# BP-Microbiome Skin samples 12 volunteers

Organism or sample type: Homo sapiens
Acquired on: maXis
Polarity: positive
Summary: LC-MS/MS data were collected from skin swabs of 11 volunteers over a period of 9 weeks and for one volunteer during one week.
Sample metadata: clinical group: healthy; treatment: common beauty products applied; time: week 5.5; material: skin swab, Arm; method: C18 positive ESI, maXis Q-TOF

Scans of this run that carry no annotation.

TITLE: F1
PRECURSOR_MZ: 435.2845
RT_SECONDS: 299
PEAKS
111.080   148, 114.092   101, 118.091   101,
121.058   133, 139.051   383, 140.050   116,
141.129   108, 185.114   120, 211.093   131,
241.177   125, 321.888   110, 335.285   125,
346.290   133, 359.691   125, 416.274   114,
417.285   110, 419.122   105, 435.286   1000
END

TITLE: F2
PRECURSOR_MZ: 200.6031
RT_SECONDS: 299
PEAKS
112.029   775, 112.987   1000, 137.137   634,
145.023   648, 149.014   732, 151.028   620,
154.806   606, 159.938   577, 177.986   831,
180.090   817, 184.101   747, 189.062   507,
189.095   943, 189.885   282, 198.100   690,
199.022   254
END

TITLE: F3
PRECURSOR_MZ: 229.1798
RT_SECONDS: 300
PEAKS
145.107   458, 149.065   301, 170.869   137,
211.987   301, 221.016   327, 225.029   242,
229.183   1000
END

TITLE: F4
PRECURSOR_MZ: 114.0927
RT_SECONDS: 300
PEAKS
100.714   312, 114.093   1000
END

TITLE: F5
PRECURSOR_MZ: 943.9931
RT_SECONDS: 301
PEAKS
191.101   255, 217.187   284, 261.076   293,
269.074   240, 329.093   303, 337.093   255,
344.218   284, 377.185   245, 441.145   240,
465.201   269, 500.696   264, 541.683   375,
584.278   245, 626.358   293, 649.747   250,
824.452   240, 934.106   260, 944.001   1000
END

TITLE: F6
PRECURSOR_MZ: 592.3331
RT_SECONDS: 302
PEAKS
89.060   544, 153.094   553, 171.100   597,
177.110   1000, 213.134   509, 227.130   974,
238.984   684, 240.156   553, 255.171   500,
399.223   597, 440.281   456, 448.343   509,
487.054   518, 535.326   518, 558.300   588,
575.293   465, 576.319   465, 592.341   500
END

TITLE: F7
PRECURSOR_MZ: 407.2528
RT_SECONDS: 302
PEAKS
101.059   606, 111.045   292, 113.061   337,
121.040   857, 139.054   251, 152.962   303,
172.082   286, 190.127   251, 219.087   303,
241.121   280, 247.078   332, 345.233   360,
348.217   371, 366.243   257, 389.249   457,
389.284   411, 405.219   332, 407.252   1000
END

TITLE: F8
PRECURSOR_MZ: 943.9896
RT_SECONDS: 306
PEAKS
151.016   283, 206.049   233, 365.182   192,
371.133   208, 373.215   225, 449.042   192,
455.176   225, 463.163   192, 484.228   200,
552.339   292, 565.125   192, 569.106   208,
639.154   312, 659.237   196, 686.025   192,
711.229   204, 901.227   200, 943.986   1000
END

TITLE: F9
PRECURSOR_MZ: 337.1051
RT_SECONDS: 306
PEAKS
155.138   614, 173.116   500, 187.001   614,
189.114   529, 279.085   914, 283.265   800,
285.179   700, 293.092   814, 294.267   1000,
318.016   343, 318.952   614, 319.198   371,
320.281   657, 335.180   771, 335.222   728
END

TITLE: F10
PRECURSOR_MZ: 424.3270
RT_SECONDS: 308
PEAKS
99.079   596, 117.091   434, 133.084   478,
143.095   522, 156.068   463, 157.085   368,
157.123   868, 159.137   360, 175.129   375,
180.090   375, 220.947   368, 263.200   368,
287.122   419, 355.256   353, 380.904   360,
387.215   353, 407.297   1000, 424.332   375
END

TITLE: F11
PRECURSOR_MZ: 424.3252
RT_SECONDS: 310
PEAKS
117.091   421, 171.111   465, 194.105   404,
207.106   368, 233.186   816, 279.191   447,
297.188   553, 299.105   430, 317.158   430,
355.136   491, 357.222   447, 381.106   491,
389.264   482, 391.251   404, 396.201   465,
401.191   562, 404.183   562, 407.297   1000
END

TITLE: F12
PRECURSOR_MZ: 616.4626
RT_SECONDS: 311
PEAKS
117.091   297, 133.089   306, 153.088   288,
175.132   271, 184.101   266, 185.966   236,
192.108   288, 199.153   271, 249.157   249,
273.149   240, 286.166   236, 350.204   236,
413.221   292, 553.376   262, 580.315   245,
599.432   384, 600.433   511, 616.459   1000
END
